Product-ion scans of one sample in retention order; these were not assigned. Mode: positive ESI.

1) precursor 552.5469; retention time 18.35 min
361.8937 [1000] 523.4208 [150] 491.4553 [144] 359.9355 [102] 490.8784 [95] 490.2907 [83] 455.2052 [80] 492.2840 [79] 362.8509 [79] 471.6830 [78] 494.8666 [78] 493.2282 [73] 473.2929 [70] 494.1642 [65] 523.7383 [63] 493.6983 [63] 491.9427 [63] 492.6777 [61] 522.3165 [57] 492.8573 [55] 509.9464 [54] 524.1383 [51] 495.5303 [48] 494.5892 [44] 495.8254 [44] 472.4289 [42] 466.2304 [41] 498.0901 [41] 522.7179 [39] 507.7138 [37] 496.2403 [36] 476.0064 [36] 497.4408 [36] 472.7970 [35] 476.7469 [34] 489.8567 [33]

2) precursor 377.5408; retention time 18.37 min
251.1599 [1000] 293.2438 [418] 171.1071 [393] 159.1549 [391] 157.1595 [273] 252.1897 [254] 253.1740 [234] 197.1220 [186] 332.8723 [177] 320.8398 [173] 361.2062 [128] 155.1030 [121] 225.1153 [110] 270.8502 [96] 297.1752 [94] 278.8884 [91] 185.1751 [90] 240.7875 [88] 348.9300 [84] 199.0465 [81] 321.7654 [76] 194.9669 [74] 334.9194 [72] 250.1150 [72] 283.2285 [70] 249.1544 [69] 209.1875 [68] 333.2960 [67] 306.1275 [66] 254.0870 [61] 291.2743 [61] 198.0668 [60] 183.0736 [60] 304.8771 [60] 322.8097 [57] 142.0528 [57]

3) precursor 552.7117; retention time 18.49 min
361.8700 [1000] 491.8712 [275] 492.5423 [234] 473.6884 [160] 491.2248 [142] 362.8795 [132] 523.2579 [123] 455.2579 [105] 523.8463 [103] 490.4983 [94] 471.7180 [94] 359.8490 [84] 523.4973 [80] 492.1700 [71] 474.3388 [68] 506.7198 [67] 550.7549 [65] 476.8332 [62] 521.0511 [62] 476.1131 [60] 492.8518 [59] 473.0099 [56] 522.9600 [55] 495.8338 [55] 475.6713 [52] 494.3819 [49] 493.1020 [47] 494.8468 [47] 498.2847 [46] 477.3390 [46] 495.1832 [46] 521.6879 [45] 469.6817 [45] 472.4023 [44] 453.6919 [42] 489.8256 [42]

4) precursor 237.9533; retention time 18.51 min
206.0490 [1000] 235.9759 [777] 217.9304 [348] 216.9626 [138] 190.9769 [134] 207.0638 [133] 219.1110 [104] 191.9609 [65] 208.7834 [61] 118.1508 [60] 165.1779 [53] 209.9064 [51] 219.8976 [46] 154.0493 [46] 228.8656 [44] 225.8968 [42] 221.1156 [41] 127.1704 [35] 193.1341 [35] 222.9776 [35] 147.1779 [33] 173.0533 [32] 132.9902 [27]

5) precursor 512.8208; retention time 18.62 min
455.2725 [1000] 486.4504 [682] 473.9782 [628] 492.9111 [621] 491.4921 [589] 492.2242 [531] 495.8888 [421] 506.9813 [406] 507.6704 [377] 495.0405 [362] 496.7596 [336] 437.1722 [325] 493.6766 [316] 491.0346 [309] 508.9439 [291] 487.4676 [287] 498.0651 [279] 507.3296 [279] 469.3078 [272] 487.7337 [272] 491.8282 [271] 466.8669 [257] 504.6888 [255] 485.4129 [254] 489.9302 [249] 503.9341 [230] 503.2230 [222] 434.6513 [216] 485.7325 [207] 488.6838 [203] 490.7224 [190] 476.1353 [190] 487.0430 [189] 493.3895 [188] 268.1292 [186] 478.9796 [184]

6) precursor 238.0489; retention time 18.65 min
206.0241 [1000] 235.9009 [164] 217.9501 [134] 118.0486 [79] 217.0639 [72] 218.9049 [57] 206.9641 [43] 219.8871 [42] 192.9849 [41] 190.9826 [36] 209.0093 [36] 165.9339 [30] 161.1287 [30] 219.1107 [28] 189.1355 [28] 140.0216 [26] 192.1290 [26] 201.1585 [26] 163.2093 [25] 221.1744 [22] 201.9905 [21]

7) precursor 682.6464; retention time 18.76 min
210.1192 [1000] 228.1060 [303] 555.2892 [245] 211.1430 [175] 455.1918 [145] 328.1889 [122] 583.6925 [85] 590.1865 [78] 655.4193 [77] 569.7117 [76] 636.7245 [76] 634.8414 [73] 474.1073 [69] 635.2618 [60] 229.0985 [60] 657.6141 [59] 635.7868 [57] 588.6673 [56] 654.2982 [56] 619.8027 [53] 665.1796 [52] 610.6089 [50] 668.3727 [49] 556.3593 [48] 455.3996 [48] 590.7250 [47] 621.7756 [46] 556.1508 [45] 607.1110 [44] 613.2094 [40] 623.5166 [39] 422.1163 [38] 663.3074 [38] 456.1950 [37] 259.0219 [37] 657.9745 [37]

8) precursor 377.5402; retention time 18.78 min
251.1745 [1000] 171.0972 [408] 157.1732 [330] 293.1626 [319] 159.0872 [303] 320.8313 [247] 252.1436 [215] 253.1524 [212] 249.0692 [162] 332.8051 [144] 278.9790 [142] 227.1902 [134] 361.2524 [133] 332.1633 [130] 197.1199 [125] 307.2377 [106] 321.2936 [106] 283.2842 [105] 209.1374 [96] 198.1210 [91] 237.1571 [90] 239.1644 [86] 335.2589 [81] 123.1474 [79] 322.2564 [77] 296.1341 [76] 347.9221 [76] 225.1064 [75] 268.9863 [73] 155.0037 [71] 336.1013 [70] 169.1592 [69] 221.1705 [69] 183.0854 [67] 195.0685 [66] 235.1389 [65]

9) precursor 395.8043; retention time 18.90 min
376.2973 [1000] 363.2625 [905] 377.2592 [765] 253.1898 [679] 378.2014 [612] 337.3168 [579] 251.1686 [554] 269.1660 [518] 271.1849 [479] 310.1569 [364] 311.2379 [341] 338.3059 [314] 199.1087 [251] 381.2728 [235] 217.1030 [233] 197.1637 [213] 270.1757 [211] 254.1941 [176] 307.2876 [163] 335.1823 [156] 211.1770 [154] 268.0505 [151] 364.3136 [150] 252.1261 [138] 223.2267 [125] 297.1737 [124] 241.0823 [119] 293.2084 [119] 267.1481 [114] 282.3047 [107] 228.1642 [100] 244.2355 [99] 361.2224 [96] 351.1417 [94] 275.7855 [90] 171.0866 [86]

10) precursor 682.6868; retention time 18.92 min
210.1658 [1000] 555.2731 [217] 455.1303 [210] 228.1559 [209] 211.1574 [122] 654.3481 [83] 556.3365 [70] 635.4912 [47] 458.0227 [41] 635.9269 [40] 662.2101 [40] 599.8030 [40] 643.6536 [39] 675.0844 [39] 583.7255 [39] 650.6981 [38] 583.5045 [34] 622.0762 [34] 655.2643 [34] 490.9318 [34] 624.3231 [33] 555.9304 [33] 604.6477 [33] 474.1156 [32] 590.7768 [32] 455.2561 [32] 537.6573 [32] 652.5818 [32] 651.8710 [31] 582.6184 [31] 638.5227 [31] 665.4826 [31] 603.3754 [30] 658.4909 [30] 651.6207 [29] 617.5538 [28]

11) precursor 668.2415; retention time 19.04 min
210.1125 [1000] 196.1577 [287] 640.3058 [228] 541.2587 [197] 228.1504 [167] 591.4285 [104] 555.2458 [96] 214.1058 [96] 473.0535 [91] 569.6505 [77] 197.1480 [77] 445.1787 [77] 666.7095 [75] 441.0078 [74] 442.2440 [69] 413.1772 [66] 229.1424 [63] 200.0797 [63] 455.1551 [57] 459.1270 [56] 329.0696 [51] 542.2303 [50] 430.1164 [48] 643.2414 [48] 592.2753 [40] 484.8969 [38] 641.1202 [34] 662.0235 [34] 650.4928 [33] 567.6505 [28] 540.3986 [26] 458.8235 [25] 211.1617 [25] 579.0841 [25] 650.2226 [22] 656.1890 [22]

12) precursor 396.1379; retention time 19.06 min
269.1572 [1000] 271.1670 [999] 251.1714 [981] 377.4092 [768] 311.2624 [667] 363.2414 [667] 253.1131 [631] 252.1940 [508] 280.1115 [462] 199.0534 [455] 211.1319 [454] 378.3519 [409] 337.0443 [383] 268.1819 [373] 270.1476 [360] 209.1181 [352] 376.2584 [317] 379.3075 [306] 313.2094 [302] 217.1401 [292] 312.2186 [289] 163.0533 [284] 254.0559 [277] 282.2962 [273] 392.7827 [256] 224.0224 [243] 171.1672 [233] 240.1070 [216] 363.3626 [215] 336.1233 [210] 175.2058 [204] 197.0218 [202] 123.1284 [192] 231.0194 [181] 364.2656 [172] 274.0218 [167]

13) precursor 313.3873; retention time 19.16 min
239.1365 [1000] 123.1289 [473] 125.1076 [236] 110.8685 [215] 285.2093 [203] 292.1146 [203] 137.1164 [186] 301.3658 [181] 258.2130 [181] 287.1781 [180] 187.0631 [150] 256.2720 [148] 146.9906 [135] 297.8344 [113] 138.1783 [111] 294.9634 [93] 173.0528 [84] 135.0216 [77] 257.7872 [68] 295.1822 [64] 229.1786 [63] 242.0843 [63] 296.9266 [45] 266.0203 [43] 163.0832 [30] 243.7984 [21]

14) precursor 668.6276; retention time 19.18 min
210.1664 [1000] 228.1345 [395] 541.2471 [286] 640.2435 [204] 211.0958 [194] 196.1068 [187] 543.2427 [178] 441.2173 [172] 445.2023 [169] 200.1646 [144] 641.2551 [125] 214.0510 [118] 645.0220 [94] 429.2026 [76] 623.1787 [72] 555.2109 [70] 212.1780 [69] 624.9909 [67] 229.1074 [61] 555.5474 [58] 652.2400 [53] 458.6703 [53] 523.1781 [51] 646.8344 [51] 569.4969 [50] 346.1895 [48] 650.3969 [41] 364.7791 [38] 622.0599 [35] 455.1472 [35] 197.1123 [34] 621.7388 [32] 447.0531 [32] 612.6159 [31] 542.8702 [31] 634.7407 [31]

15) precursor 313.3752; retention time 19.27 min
257.2644 [1000] 258.1948 [561] 253.9283 [437] 187.2404 [378] 109.1434 [245] 280.8965 [235] 173.1202 [224] 123.1011 [223] 103.0406 [186] 127.1156 [175] 151.1157 [157] 238.9925 [152] 143.1112 [152] 125.1600 [151] 233.0217 [144] 291.3529 [140] 243.1780 [129] 296.3345 [127] 297.6778 [98] 117.0844 [95] 227.9630 [89] 237.1725 [87] 137.1776 [84] 166.0843 [76] 287.1152 [73] 239.2512 [70] 285.1151 [63] 255.0518 [62] 219.0845 [61] 278.1133 [60] 179.1469 [50] 286.7714 [48] 279.1134 [47] 112.9892 [46] 251.8644 [34] 109.9867 [21]

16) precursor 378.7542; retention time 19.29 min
253.1817 [1000] 171.1444 [978] 159.1619 [968] 309.2031 [781] 157.0698 [520] 295.1978 [514] 251.2061 [315] 143.0590 [287] 197.0938 [260] 145.0499 [236] 199.1687 [235] 213.1239 [220] 209.1396 [211] 187.1180 [200] 293.2284 [198] 125.1566 [196] 237.2238 [190] 128.1012 [188] 255.2111 [188] 149.1323 [178] 185.1333 [176] 310.2404 [171] 211.2367 [159] 283.1928 [158] 133.0754 [157] 155.0658 [157] 160.1419 [157] 252.1629 [151] 267.2996 [151] 239.2312 [151] 269.0759 [150] 362.0787 [141] 254.0630 [135] 227.1905 [131] 173.0241 [120] 296.2072 [120]

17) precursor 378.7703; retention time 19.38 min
253.1692 [1000] 159.0778 [883] 171.1141 [801] 309.2681 [667] 157.1212 [662] 295.2051 [543] 213.2065 [385] 293.2064 [319] 255.1475 [304] 251.1289 [302] 254.1761 [280] 197.1008 [264] 131.1175 [201] 145.0833 [190] 211.1452 [189] 187.1593 [177] 252.1888 [171] 271.3073 [159] 337.2602 [150] 267.1554 [134] 185.0457 [129] 281.1517 [123] 227.1858 [123] 199.1986 [121] 248.0229 [115] 239.1488 [109] 263.8656 [109] 296.2385 [101] 269.1105 [100] 173.1255 [100] 280.1449 [89] 129.1399 [87] 142.0804 [85] 116.9906 [80] 160.1371 [78] 268.1353 [75]

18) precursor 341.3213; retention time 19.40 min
151.1469 [1000] 137.0743 [806] 153.0818 [665] 235.1157 [663] 111.1468 [619] 123.1156 [539] 276.1156 [460] 107.1118 [458] 174.1466 [397] 207.2099 [370] 248.1184 [350] 330.7727 [276] 186.0839 [272] 256.1778 [267] 124.9595 [247] 188.8963 [229] 293.8524 [177] 286.2408 [169] 295.7281 [164] 318.6778 [143] 285.1457 [126] 267.2393 [117] 323.3333 [105] 300.8330 [104] 215.0532 [94] 294.7982 [81] 331.2463 [72] 225.0803 [65] 317.7052 [44]

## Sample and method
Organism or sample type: Fungi
MS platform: amaZon X
Preparation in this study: Crude extracts of fungal strains in pure culture analysed by UPLC-ESI-MS/MS on an amaZon X ion trap.
This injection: method: UPLC-ESI-MS/MS, amaZon X; material: crude extract of pure fungal culture; setting: root endosphere isolate
Project: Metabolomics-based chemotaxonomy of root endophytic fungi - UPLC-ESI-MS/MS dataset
